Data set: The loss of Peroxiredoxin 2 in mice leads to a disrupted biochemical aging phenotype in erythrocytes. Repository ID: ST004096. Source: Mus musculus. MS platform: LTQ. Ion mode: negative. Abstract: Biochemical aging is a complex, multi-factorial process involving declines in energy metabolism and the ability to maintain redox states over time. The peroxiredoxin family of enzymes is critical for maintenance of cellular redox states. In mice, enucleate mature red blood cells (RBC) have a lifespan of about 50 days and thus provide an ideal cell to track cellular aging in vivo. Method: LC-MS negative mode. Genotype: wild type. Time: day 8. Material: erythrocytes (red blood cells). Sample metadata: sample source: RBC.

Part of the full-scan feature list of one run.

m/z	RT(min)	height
453.7	0.70	5.0e4
150.3	0.70	4.8e4
675.9	0.70	3.2e4
537.5	0.70	3.1e4
469.6	0.70	2.8e4
518.6	0.70	2.8e4
734.0	0.70	2.7e4
724.5	0.70	2.7e4
600.8	0.70	2.7e4
718.5	0.70	2.6e4
540.6	0.70	2.5e4
721.3	0.70	2.4e4
583.0	0.70	2.3e4
618.0	0.70	2.3e4
475.8	0.70	2.3e4
437.7	0.70	2.2e4
532.5	0.70	2.2e4
448.3	0.70	2.2e4
659.5	0.70	2.1e4
593.5	0.70	2.1e4
529.6	0.70	2.1e4
608.1	0.70	2.1e4
641.6	0.70	2.1e4
653.6	0.70	2.1e4
536.4	0.70	2.1e4
815.5	0.70	2.0e4
490.8	0.70	2.0e4
692.2	0.70	2.0e4
616.7	0.70	2.0e4
651.5	0.70	2.0e4
700.9	0.70	2.0e4
711.7	0.70	1.9e4
538.4	0.70	1.9e4
662.4	0.70	1.9e4
643.7	0.70	1.8e4
611.6	0.70	1.8e4
568.3	0.70	1.8e4
652.7	0.70	1.8e4
587.6	0.70	1.7e4
546.9	0.70	1.7e4
858.3	0.70	1.7e4
714.4	0.70	1.6e4
520.7	0.70	1.6e4
387.9	0.70	1.6e4
558.4	0.70	1.6e4
623.0	0.70	1.6e4
151.0	0.70	2.2e5
135.0	0.70	1.3e5
276.1	0.70	5.5e4
395.1	0.70	5.5e4
307.9	0.70	4.7e4
680.9	0.70	3.4e4
678.8	0.70	3.3e4
540.1	0.70	3.2e4
765.3	0.70	3.1e4
619.9	0.70	2.8e4
700.2	0.70	2.7e4
745.1	0.70	2.6e4
562.6	0.70	2.5e4
677.6	0.70	2.4e4
553.0	0.70	2.4e4
581.2	0.70	2.3e4
683.9	0.70	2.3e4
179.1	0.70	2.2e4
630.6	0.70	2.2e4
690.3	0.70	2.2e4
613.7	0.70	2.1e4
561.3	0.70	2.1e4
368.9	0.70	2.1e4
737.2	0.70	2.1e4
602.1	0.70	2.0e4
768.6	0.70	2.0e4
693.6	0.70	2.0e4
609.1	0.70	1.9e4
674.2	0.70	1.9e4
591.4	0.70	1.9e4
477.0	0.70	1.9e4
827.4	0.70	1.9e4
601.1	0.70	1.8e4
256.7	0.70	1.8e4
624.7	0.70	1.8e4
674.9	0.70	1.7e4
648.3	0.70	1.7e4
627.4	0.70	1.6e4
712.8	0.70	1.6e4
622.6	0.70	1.6e4
186.1	0.71	1.2e6
232.1	0.71	3.6e5
185.3	0.71	2.8e5
373.0	0.71	1.1e5
231.1	0.71	8.1e4
269.3	0.71	7.0e4
411.1	0.71	5.1e4
222.1	0.71	4.7e4
291.9	0.71	4.7e4
353.8	0.71	4.4e4
254.1	0.71	3.4e4
391.8	0.71	3.4e4
516.9	0.71	3.1e4
578.6	0.71	3.0e4
